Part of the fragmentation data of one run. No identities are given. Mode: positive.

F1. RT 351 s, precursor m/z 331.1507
strong (>30%): 331.150 314.041
medium (5-30%): 271.130 203.033 229.140 297.039 289.033 317.028 285.038 303.049

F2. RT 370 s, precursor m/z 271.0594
strong (>30%): 271.059
weak (<5%): 211.131

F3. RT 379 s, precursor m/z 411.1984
strong (>30%): 411.197
weak (<5%): 351.139 295.115 229.140 225.073 379.172 265.139 239.089 279.120 167.068

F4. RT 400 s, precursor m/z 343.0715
strong (>30%): 219.137
medium (5-30%): 343.071
weak (<5%): 109.100 325.141 149.059 99.043

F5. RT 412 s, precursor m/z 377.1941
strong (>30%): 377.192 341.173 313.178
medium (5-30%): 271.168 301.142 331.189 317.173 255.137 295.168 285.184

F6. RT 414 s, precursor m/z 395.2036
strong (>30%): 395.202
weak (<5%): 223.093 265.104 335.145 377.191 279.119 237.108 293.137 167.068 237.073

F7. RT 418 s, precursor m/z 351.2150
strong (>30%): 351.212 287.200
medium (5-30%): 305.210 223.132 269.189 189.127 333.203
weak (<5%): 241.194 315.193 209.116

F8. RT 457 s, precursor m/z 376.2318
strong (>30%): 213.109 155.067 172.070
medium (5-30%): 113.059 197.113 139.073 297.090 358.201 140.037 97.025

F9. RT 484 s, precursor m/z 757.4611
strong (>30%): 757.465 697.440
medium (5-30%): 739.450 679.425 481.229

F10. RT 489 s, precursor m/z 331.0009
strong (>30%): 98.984
medium (5-30%): 313.181 176.988 181.085 271.167 316.054 285.184 313.217 273.148 174.991

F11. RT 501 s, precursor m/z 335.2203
strong (>30%): 335.218
medium (5-30%): 201.163
weak (<5%): 317.210 271.205 89.059 299.199 109.101 289.216 247.169 293.135

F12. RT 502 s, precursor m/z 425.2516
strong (>30%): 425.255 283.153
medium (5-30%): 267.242 265.142 295.237 209.117 181.122 154.156 229.141
weak (<5%): 95.082

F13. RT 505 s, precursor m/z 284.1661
strong (>30%): 172.040 284.168
medium (5-30%): 155.055
weak (<5%): 184.089 264.056 94.062 268.052 190.051 239.237

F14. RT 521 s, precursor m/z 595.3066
strong (>30%): 595.303 407.202
medium (5-30%): 421.217 423.196 437.212 211.093 195.098 227.126
weak (<5%): 197.079 181.083

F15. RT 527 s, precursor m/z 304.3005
strong (>30%): 304.299
medium (5-30%): 212.237 91.054
weak (<5%): 213.240

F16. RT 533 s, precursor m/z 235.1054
strong (>30%): 235.105 151.039
medium (5-30%): 111.053
weak (<5%): 152.042

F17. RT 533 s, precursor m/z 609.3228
strong (>30%): 609.322 421.218 437.213
medium (5-30%): 211.093 195.099 422.221 227.127 438.217 399.237
weak (<5%): 189.111

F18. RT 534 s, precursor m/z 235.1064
strong (>30%): 235.105 151.039
medium (5-30%): 111.053
weak (<5%): 152.042

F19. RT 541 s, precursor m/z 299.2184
strong (>30%): 299.218
medium (5-30%): 294.045 296.062 288.000

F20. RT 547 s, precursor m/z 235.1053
strong (>30%): 235.106 151.039
medium (5-30%): 111.053
weak (<5%): 217.158 217.195 189.163 175.148 175.111 217.122 147.116

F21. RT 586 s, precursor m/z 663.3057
strong (>30%): 343.147
medium (5-30%): 191.143 229.140 207.136 92.100 119.085 412.071 285.333 196.839 587.059

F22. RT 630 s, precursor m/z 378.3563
strong (>30%): 360.293 89.060 360.230 261.222 85.101 141.065 173.911 82.104 70.079 51.958

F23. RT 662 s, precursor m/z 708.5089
strong (>30%): 197.846 342.860 92.122 587.404 237.880 360.132 654.717 687.845 578.027 164.922

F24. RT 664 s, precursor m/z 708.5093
strong (>30%): 551.321 357.108 682.414 502.270 460.847 226.984 407.459 257.973 157.190 196.995

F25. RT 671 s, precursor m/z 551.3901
strong (>30%): 551.390
medium (5-30%): 495.263 439.203 211.092
weak (<5%): 297.238 119.084 265.178 206.844 95.085 490.457

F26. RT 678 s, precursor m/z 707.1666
strong (>30%): 707.166
medium (5-30%): 423.198 533.379 519.364 197.078 520.363
weak (<5%): 424.197 534.380 173.879 211.095

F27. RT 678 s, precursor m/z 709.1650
strong (>30%): 709.167
medium (5-30%): 552.327 496.262 608.384 452.205 86.895 232.240 115.087 440.203 551.328

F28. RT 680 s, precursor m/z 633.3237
strong (>30%): 633.324
weak (<5%): 513.375 461.326 514.380 279.157 475.335 417.298 439.341 119.883

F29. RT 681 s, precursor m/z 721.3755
strong (>30%): 721.374
medium (5-30%): 397.274
weak (<5%): 601.419 533.375 211.093 61.888 123.116 182.783 715.102 85.872

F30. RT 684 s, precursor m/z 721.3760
strong (>30%): 533.379 437.212 211.093
medium (5-30%): 227.127 511.397 534.380 397.274 189.112 249.108
weak (<5%): 125.095

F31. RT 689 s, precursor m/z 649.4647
strong (>30%): 649.456
medium (5-30%): 393.223 489.354 477.352 455.370 195.098
weak (<5%): 360.125 229.140 172.843 371.242

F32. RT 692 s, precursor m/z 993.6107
strong (>30%): 993.608
medium (5-30%): 481.276 535.319 681.371
weak (<5%): 313.239 735.419 470.102 278.883 723.153 354.883

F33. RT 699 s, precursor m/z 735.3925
strong (>30%): 735.391
weak (<5%): 615.446 482.307 556.471 650.977 320.257 244.936 511.392 98.024 149.989

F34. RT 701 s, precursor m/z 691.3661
strong (>30%): 691.365
weak (<5%): 571.412 197.229 386.778 495.496 380.928 558.058 155.023 281.739 359.296

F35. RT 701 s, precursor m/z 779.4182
strong (>30%): 779.412
medium (5-30%): 651.326 183.944 358.397
weak (<5%): 531.692 309.219 690.420 103.057 632.733 112.019

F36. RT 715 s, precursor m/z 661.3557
strong (>30%): 661.355
weak (<5%): 541.405 489.352 405.222 195.099 467.369 307.187 624.027 349.195 254.111

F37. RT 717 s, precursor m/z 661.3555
strong (>30%): 661.355
weak (<5%): 489.353 541.406 405.222 195.098 282.079 305.708 595.933 124.167 576.514

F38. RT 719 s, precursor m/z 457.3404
strong (>30%): 233.091 120.966 345.215
medium (5-30%): 251.101 363.226
weak (<5%): 171.013 138.976 274.117

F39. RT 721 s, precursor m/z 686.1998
strong (>30%): 361.025 359.027 360.028 239.094 91.057 167.055 355.069
medium (5-30%): 357.067 225.042 299.060

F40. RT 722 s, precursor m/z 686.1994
strong (>30%): 361.025 359.027 360.027 91.057 239.094 167.055 357.065
medium (5-30%): 355.070 225.042 299.061

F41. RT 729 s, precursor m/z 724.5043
strong (>30%): 567.321 511.258 623.383 495.263
medium (5-30%): 551.324 439.200 529.267 585.330 605.367 455.196

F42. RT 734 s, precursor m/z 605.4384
strong (>30%): 195.098 349.195 411.346 461.319 447.308
medium (5-30%): 489.354 327.211 467.366 475.335 478.259

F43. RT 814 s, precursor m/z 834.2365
strong (>30%): 239.094 299.061 355.069 167.054 357.066 301.060 359.027 361.024 356.069 285.009

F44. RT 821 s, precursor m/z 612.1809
strong (>30%): 357.067 355.069 239.094 91.057 356.069 299.061 301.058
medium (5-30%): 167.055 241.091 285.008

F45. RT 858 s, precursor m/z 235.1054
strong (>30%): 235.106 151.038
medium (5-30%): 111.053
weak (<5%): 217.121 226.893 131.974 217.158 189.127 211.927 175.111

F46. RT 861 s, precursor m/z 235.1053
strong (>30%): 235.106 151.038
medium (5-30%): 111.053
weak (<5%): 217.158 131.973 217.085 217.122 175.147 211.927 189.163

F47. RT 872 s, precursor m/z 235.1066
strong (>30%): 235.106 151.038
medium (5-30%): 111.053
weak (<5%): 217.157 217.121 211.928 217.086 175.147 175.110 131.974

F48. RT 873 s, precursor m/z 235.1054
strong (>30%): 235.106 151.038
medium (5-30%): 111.053
weak (<5%): 217.157 217.122 189.091 207.101 175.075 211.926 175.111

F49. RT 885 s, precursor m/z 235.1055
strong (>30%): 235.106 151.038
medium (5-30%): 111.053
weak (<5%): 217.122 217.158 217.086 175.074 175.111 189.127 193.121

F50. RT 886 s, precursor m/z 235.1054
strong (>30%): 235.106 151.038
medium (5-30%): 111.053
weak (<5%): 217.159 217.122 175.112 217.085 175.148 189.127 193.086

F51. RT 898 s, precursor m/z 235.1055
strong (>30%): 235.106 151.039
medium (5-30%): 111.053
weak (<5%): 217.158 217.122 217.085 175.111 189.127 207.102 189.091

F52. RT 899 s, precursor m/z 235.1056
strong (>30%): 235.106 151.038
medium (5-30%): 111.053
weak (<5%): 217.084 217.156 217.121 189.090 193.121 189.126 175.147

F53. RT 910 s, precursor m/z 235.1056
strong (>30%): 235.104 151.038
medium (5-30%): 111.053
weak (<5%): 217.120 189.089 189.126 217.084 175.074 175.146 175.110

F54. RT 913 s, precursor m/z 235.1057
strong (>30%): 235.105 151.038
medium (5-30%): 111.053
weak (<5%): 217.085 175.111 189.090 179.106 217.121 189.126 175.074

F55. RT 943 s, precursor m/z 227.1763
strong (>30%): 227.175 100.112 209.164
medium (5-30%): 199.074
weak (<5%): 199.112 171.117 86.985 167.071 119.026 173.892

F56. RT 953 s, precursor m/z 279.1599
strong (>30%): 279.158 261.149 261.113
medium (5-30%): 219.100 233.118 201.956 211.161 173.094 83.053 95.011

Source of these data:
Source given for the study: environmental samples
Mass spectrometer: LTQ Orbitrap Elite
Material: aerosol
Latitude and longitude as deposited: 32.58 N, 117.13 W
Site: Imperial Beach
Setting: coastal air
Method: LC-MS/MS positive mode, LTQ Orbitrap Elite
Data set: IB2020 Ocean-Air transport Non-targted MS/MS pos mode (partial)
